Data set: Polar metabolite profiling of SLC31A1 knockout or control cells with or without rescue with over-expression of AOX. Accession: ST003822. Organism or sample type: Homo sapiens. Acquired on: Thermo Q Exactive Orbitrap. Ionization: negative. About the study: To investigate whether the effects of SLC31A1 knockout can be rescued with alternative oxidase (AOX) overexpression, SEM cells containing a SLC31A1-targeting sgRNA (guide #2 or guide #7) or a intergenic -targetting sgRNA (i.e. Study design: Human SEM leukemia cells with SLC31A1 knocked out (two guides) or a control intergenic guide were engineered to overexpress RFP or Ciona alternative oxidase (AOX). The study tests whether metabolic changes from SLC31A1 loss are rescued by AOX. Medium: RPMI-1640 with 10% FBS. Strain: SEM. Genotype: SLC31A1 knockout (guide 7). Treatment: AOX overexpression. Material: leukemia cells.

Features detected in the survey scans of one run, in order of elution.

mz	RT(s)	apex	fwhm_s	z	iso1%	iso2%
84.009	732	7.7e4	192	-	-	-
462.061	733	1.7e5	18	-	-	-
559.098	733	1.0e5	14	1	19	-
421.044	734	3.9e5	11	1	17	-
305.082	734	8.3e4	6	-	-	-
363.038	735	1.1e6	18	1	14	-
339.058	735	8.3e5	17	1	14	-
257.031	735	3.8e5	18	-	-	-
391.089	735	9.0e4	14	1	13	-
345.047	735	8.3e4	28	-	-	-
420.048	735	8.2e4	14	-	-	-
259.046	735	6.0e5	25	1	11	-
291.036	735	3.3e5	43	1	10	-
362.042	735	2.9e5	20	-	-	-
363.057	735	1.6e5	5	-	-	-
465.090	735	9.7e4	10	-	-	-
379.053	735	9.4e4	40	-	-	-
193.036	735	9.4e4	38	-	-	-
385.063	735	9.0e4	28	-	-	-
535.094	735	7.9e4	34	-	-	-
154.948	735	7.5e4	18	-	-	-
487.073	735	7.4e4	17	1	19	-
389.074	737	7.8e4	17	-	-	-
257.982	737	2.1e5	4	-	-	-
71.014	737	1.7e5	20	-	-	-
157.051	737	8.6e4	278	-	-	-
75.009	738	6.3e5	218	-	-	-
307.031	738	5.8e5	11	1	10	-
154.004	738	2.0e5	20	-	-	-
177.030	738	1.4e5	68	-	-	-
251.041	738	1.2e5	11	-	-	-
154.048	738	9.5e4	22	-	-	-
175.033	738	8.8e4	9	-	-	-
391.033	738	8.4e4	5	-	-	-
150.002	738	8.1e4	223	-	-	-
379.033	738	7.7e4	5	-	-	-
143.035	738	7.3e4	173	-	-	-
431.048	740	2.0e5	17	1	20	-
565.106	740	1.3e5	42	-	-	-
611.114	740	9.1e4	20	1	37	-
315.036	740	7.8e4	25	-	-	-
241.036	740	7.6e4	20	-	-	-
153.020	740	7.5e4	110	-	-	-
449.075	740	7.4e4	9	-	-	-
273.062	740	7.4e4	12	-	-	-
198.005	741	1.4e6	59	1	7	-
378.050	741	3.0e5	30	-	-	-
141.020	741	2.2e5	46	-	-	-
229.977	741	2.1e5	71	-	-	-
403.053	741	1.6e5	20	-	-	-
153.991	741	1.5e5	20	-	-	-
356.027	741	8.6e4	14	-	-	-
355.052	741	8.5e4	14	-	-	-
539.090	741	8.2e4	10	-	-	-
449.058	743	2.5e5	36	-	-	-
249.026	743	2.0e5	13	-	-	-
533.079	743	1.6e5	46	1	31	-
383.048	745	3.1e5	25	1	14	-
312.037	746	3.5e5	17	-	-	-
317.052	746	1.0e5	26	-	-	-
89.025	746	1.2e6	111	-	-	-
371.027	746	1.8e5	17	1	16	-
405.069	746	1.6e5	101	-	-	-
507.101	746	8.3e4	54	-	-	-
87.009	748	6.0e5	175	-	-	-
212.003	748	4.7e5	143	-	-	-
487.096	748	7.9e4	22	-	-	-
216.015	749	9.2e5	25	1	7	-
172.026	749	3.5e5	26	-	-	-
261.026	751	4.4e5	31	1	14	-
171.139	751	1.6e5	349	-	-	-
451.074	752	3.0e5	57	-	-	-
427.054	752	1.7e5	22	-	-	-
387.058	754	2.3e5	20	1	18	-
153.990	754	1.1e5	6	-	-	-
235.046	754	8.3e4	15	-	-	-
361.042	755	5.1e5	18	-	-	-
129.020	755	1.6e6	122	-	-	-
381.032	755	1.7e5	15	-	-	-
391.053	755	1.4e5	47	-	-	-
157.087	755	1.1e5	348	-	-	-
154.004	755	1.0e5	31	-	-	-
309.047	758	1.6e5	25	-	-	-
353.037	758	3.5e5	13	1	11	-
567.124	758	1.1e5	18	1	25	-
257.982	760	1.5e5	5	-	-	-
166.999	760	8.7e4	14	-	-	-
505.065	760	8.5e4	10	-	-	-
515.090	761	2.8e5	35	-	-	-
285.026	761	1.6e5	20	1	9	-
231.051	761	1.6e5	18	-	-	-
579.029	761	1.0e5	11	1	14	-
477.070	761	9.0e4	23	-	-	-
153.991	761	9.0e4	12	-	-	-
369.009	763	1.3e5	15	-	-	-
143.976	763	1.5e5	17	-	-	-
187.966	765	3.2e5	14	-	-	-
245.031	766	3.1e5	17	-	-	-
159.030	766	6.9e5	15	1	6	-
185.112	766	1.1e5	343	-	-	-
345.059	766	9.7e4	11	-	-	-
160.893	766	7.3e4	31	-	-	-
257.982	767	9.6e4	5	-	-	-
189.041	768	1.0e5	42	-	-	-
240.871	768	7.9e4	29	-	-	-
231.015	769	7.7e5	17	1	10	-
169.015	771	6.6e5	19	1	7	-
303.036	771	3.2e5	29	1	14	-
187.025	771	2.8e5	19	-	-	-
139.004	771	1.0e5	82	-	-	-
153.991	771	8.6e4	14	-	-	-
581.101	771	8.5e4	37	-	-	-
537.104	773	2.0e5	29	1	19	-
349.042	774	2.8e5	33	1	14	-
157.015	774	2.7e5	26	-	-	-
219.015	774	2.6e5	25	-	-	-
162.894	774	1.0e5	43	-	-	-
215.998	774	9.0e4	17	-	-	-
297.047	775	1.1e5	26	1	11	-
101.024	775	8.0e5	22	-	-	-
73.030	775	2.1e5	23	-	-	-
379.034	775	1.3e5	12	-	-	-
210.987	777	1.4e5	17	-	-	-
379.015	777	1.3e5	10	-	-	-
257.982	778	1.2e5	5	-	-	-
124.988	778	8.4e4	17	-	-	-
153.991	778	7.7e4	9	-	-	-
591.085	780	9.1e4	22	1	30	-
307.031	783	5.3e5	16	-	-	-
370.956	783	1.1e5	23	-	-	-
154.003	783	7.7e4	23	-	-	-
659.094	784	1.4e5	14	-	-	-
317.016	785	8.5e4	51	-	-	-
365.037	786	1.6e5	19	-	-	-
72.993	786	1.3e5	23	-	-	-
146.018	786	1.2e5	184	-	-	-
493.064	786	1.0e5	34	-	-	-
153.990	786	7.9e4	6	-	-	-
292.978	787	1.4e5	17	-	-	-
293.052	787	1.3e5	29	1	17	-
367.053	788	2.8e5	26	1	12	-
71.014	788	1.7e5	311	-	-	-
140.983	788	1.6e5	14	-	-	-
319.032	794	5.5e5	22	1	13	-
419.048	794	4.8e5	20	-	-	-
373.042	794	2.5e5	20	-	-	-
387.058	794	1.9e5	18	1	23	-
343.031	794	9.9e4	25	-	-	-
91.022	795	5.0e5	367	-	-	-
257.982	795	2.4e5	3	-	-	-
364.992	795	2.3e5	4	1	15	-
265.020	795	9.5e4	17	-	-	-
86.025	797	7.9e4	327	-	-	-
467.069	798	8.6e4	86	-	-	-
487.073	800	8.5e4	19	1	34	-
240.052	800	4.7e5	11	-	-	-
342.045	800	4.4e5	14	1	16	-
289.021	800	3.7e5	16	-	-	-
257.031	800	2.2e5	29	1	12	-
345.060	800	1.3e5	11	1	21	-
663.117	801	8.0e4	9	-	-	-
159.528	802	1.9e5	12	-	-	-
216.052	802	1.8e5	12	-	-	-
355.053	802	1.2e5	12	1	10	-
172.062	802	7.8e4	14	-	-	-
437.058	803	1.8e5	20	1	19	-
128.035	803	9.1e5	107	-	-	-
435.079	803	2.6e5	65	-	-	-
479.069	803	2.0e5	93	1	25	-
533.079	803	1.3e5	22	-	-	-
364.027	803	1.1e5	12	-	-	-
286.021	803	1.0e5	10	-	-	-
197.010	805	2.8e5	26	-	-	-
275.041	806	1.4e6	17	-	-	-
433.063	806	2.0e5	62	-	-	-
227.020	808	1.8e5	34	1	10	-
276.045	808	1.6e5	16	-	-	-
331.031	811	3.7e5	82	-	-	-
273.025	812	2.1e5	17	1	10	-
259.010	817	2.4e5	14	1	8	-
285.026	820	2.2e5	19	-	-	-
393.032	823	1.4e5	15	1	18	-
463.074	823	7.4e4	43	-	-	-
370.042	825	8.0e4	21	-	-	-
395.048	826	9.3e4	14	-	-	-
336.058	826	8.3e4	13	-	-	-
271.010	831	1.8e5	18	1	4	-
333.047	831	2.8e5	46	-	-	-
359.063	831	1.1e5	21	-	-	-
275.041	836	9.1e5	14	1	11	2
541.068	839	1.4e5	18	1	26	-
135.945	840	9.6e4	243	-	-	-
170.010	843	1.1e5	146	-	-	-
131.083	845	6.5e5	23	-	-	-
214.000	845	3.2e5	82	1	9	-
254.982	845	1.8e5	14	-	-	-
369.199	845	8.4e4	16	1	13	-
183.113	846	7.1e5	25	-	-	-
195.087	846	2.7e5	26	-	-	-
178.060	846	1.5e5	25	-	-	-
